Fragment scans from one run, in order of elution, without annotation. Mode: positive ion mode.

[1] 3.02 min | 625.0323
475.994 2
477.990 4
540.006 10
558.017 4
622.029 100
623.032 17

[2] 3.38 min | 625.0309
393.971 2
475.994 2
477.989 4
540.006 11
558.017 4
622.029 100
623.032 17

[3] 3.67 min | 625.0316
455.987 2
475.994 2
477.990 4
540.006 11
558.017 4
622.029 100
623.032 17

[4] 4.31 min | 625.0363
477.989 4
540.006 11
558.017 4
622.029 100
623.032 17

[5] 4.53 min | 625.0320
475.994 2
477.990 4
540.006 11
558.017 3
622.029 100
623.032 17

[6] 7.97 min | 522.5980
184.076 4
184.889 14
520.587 6
522.599 100

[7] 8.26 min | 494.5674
158.964 7
184.892 15
337.103 5
494.567 100

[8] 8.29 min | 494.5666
90.978 7
158.963 6
184.889 10
226.953 10
494.567 100

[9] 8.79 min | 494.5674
90.977 10
158.965 9
184.890 11
226.952 10
242.842 5
244.847 5
494.566 100

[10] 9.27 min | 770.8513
90.977 6
158.962 14
216.923 7
226.952 100
265.964 6
359.863 5
362.927 25
430.915 17
498.901 7
769.019 6

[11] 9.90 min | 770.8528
90.978 4
129.988 4
158.964 12
226.952 100
265.962 5
294.938 6
320.864 4
362.928 26
430.912 7
627.529 3
768.509 4
768.778 8
768.915 4
769.021 5

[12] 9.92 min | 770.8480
90.977 5
129.990 6
158.965 18
226.953 100
265.964 11
294.936 8
362.888 4
362.926 19
430.908 9
768.516 7
768.768 9
769.009 4
769.120 4
769.278 5

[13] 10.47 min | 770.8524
90.978 5
129.988 5
158.965 20
226.952 100
227.955 4
265.965 13
294.939 7
362.927 29
430.915 9
767.772 4
768.031 4
768.530 12
768.775 10
769.031 4

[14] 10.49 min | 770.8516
90.978 7
158.965 17
216.925 4
226.953 100
227.955 4
265.961 13
294.943 8
362.928 21
430.912 11
768.312 4
768.514 6
768.773 8
769.023 8
769.283 4

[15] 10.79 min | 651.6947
90.978 10
107.970 6
135.005 5
158.965 19
175.959 4
216.923 4
226.953 46
243.943 9
265.964 5
294.942 4
337.106 19
338.106 4
649.408 4
651.696 100

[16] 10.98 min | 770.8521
90.977 7
158.965 16
226.953 100
227.956 5
265.966 12
294.940 9
362.929 28
430.914 16
753.705 4
753.907 3
754.114 4
767.781 4
768.519 4
769.023 4

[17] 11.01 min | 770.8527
90.977 7
158.965 20
226.952 100
227.955 5
265.965 12
294.941 8
362.926 21
430.915 14
498.899 3
753.710 3
753.910 4
754.112 3
754.311 3
768.517 3

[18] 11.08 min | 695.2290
90.978 9
129.988 5
158.966 30
216.923 47
218.922 18
226.952 100
265.967 5
352.897 15
362.925 7
420.886 7
680.721 6
680.957 4
692.958 5
695.228 90

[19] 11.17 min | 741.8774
129.989 30
158.965 22
197.976 12
200.954 10
226.953 91
265.964 100
401.935 14
724.254 19
724.503 16
724.754 16
738.759 22
738.997 11
739.267 11
739.496 13

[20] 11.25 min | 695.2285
80.950 5
90.977 14
158.965 26
177.054 6
216.923 42
218.921 18
226.953 100
294.939 7
352.897 9
362.923 6
420.888 5
680.716 11
681.202 6
695.227 72

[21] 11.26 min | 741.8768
90.977 11
129.989 23
158.965 20
197.977 12
226.952 100
265.963 91
401.938 16
724.254 17
724.498 18
724.737 11
738.513 12
738.757 16
739.017 14
739.265 14

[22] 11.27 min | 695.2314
90.977 10
158.965 36
200.954 8
216.924 50
218.919 14
226.953 100
265.965 7
284.914 5
352.896 8
420.888 10
438.292 5
680.729 9
680.981 6
695.230 98

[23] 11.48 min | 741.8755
129.989 24
158.964 24
197.977 14
226.953 94
265.964 100
362.928 16
401.936 13
723.998 14
724.249 23
724.501 17
724.747 12
738.762 23
739.009 17
739.499 11

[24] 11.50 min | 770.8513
90.977 4
158.965 16
226.953 100
227.954 5
265.964 10
294.939 6
362.926 24
430.912 11
498.902 4
753.702 3
753.903 3
754.109 5
754.313 5
768.033 3

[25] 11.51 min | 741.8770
129.988 17
158.967 25
197.976 15
226.952 89
265.963 100
362.930 18
401.941 18
724.004 13
724.250 20
724.502 21
724.751 21
738.504 15
738.754 21
739.013 14

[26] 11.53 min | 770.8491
90.977 7
158.966 20
226.953 100
227.957 3
265.965 6
294.942 10
362.925 22
430.913 14
498.903 3
753.501 3
753.705 4
753.913 2
754.290 2
768.031 3

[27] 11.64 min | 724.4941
90.975 4
158.965 13
226.953 29
265.965 10
270.982 7
362.925 6
695.233 6
709.493 11
709.733 14
709.988 16
710.497 7
715.879 5
721.709 5
724.499 100

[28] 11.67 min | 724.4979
158.967 9
216.924 8
226.952 36
265.961 19
362.931 5
685.438 5
709.494 8
709.733 9
709.988 11
710.250 9
710.498 5
715.886 5
721.695 4
724.498 100

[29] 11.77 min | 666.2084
90.977 17
129.990 6
158.965 37
197.975 4
216.924 4
226.952 100
265.968 7
294.940 6
362.925 11
663.463 6
664.469 4
666.206 82

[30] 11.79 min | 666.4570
90.978 17
129.988 7
158.965 43
216.926 4
226.908 4
226.953 100
243.949 4
265.964 12
294.941 4
362.924 10
430.912 4
663.463 10
666.458 64

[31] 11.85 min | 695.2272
90.978 12
129.988 7
158.964 27
216.925 31
218.921 8
226.953 79
227.955 6
265.962 7
680.468 14
680.719 14
680.978 13
681.201 6
681.467 6
695.229 100

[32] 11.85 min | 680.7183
129.987 7
135.004 11
226.952 16
265.967 10
270.977 10
337.107 8
365.139 12
665.962 11
666.210 20
666.465 16
666.700 8
677.466 18
677.721 10
680.719 100

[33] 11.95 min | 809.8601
90.978 8
129.987 14
158.965 33
197.975 10
226.953 100
227.955 8
265.963 96
266.967 7
362.927 22
401.939 22
430.912 16
469.928 20
808.061 11
808.302 12

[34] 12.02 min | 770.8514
90.977 2
158.965 14
226.953 100
227.956 5
228.957 3
265.963 4
294.941 7
362.927 25
363.926 2
430.916 15
498.901 3
744.898 2
754.317 2
768.036 2

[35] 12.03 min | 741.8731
129.988 23
158.966 23
197.975 14
226.953 100
265.963 99
401.939 18
723.996 14
724.252 16
724.500 16
724.746 17
738.510 15
738.763 21
739.006 12
739.262 15

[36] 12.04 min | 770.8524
90.976 5
158.965 15
226.952 100
227.955 4
265.964 5
294.941 7
362.928 24
430.915 13
498.902 3
753.714 3
754.105 2

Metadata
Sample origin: Homo sapiens
MS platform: impact
This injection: method: C18 RP-UHPLC, positive mode, Bruker Maxis Impact; run type: standard
Data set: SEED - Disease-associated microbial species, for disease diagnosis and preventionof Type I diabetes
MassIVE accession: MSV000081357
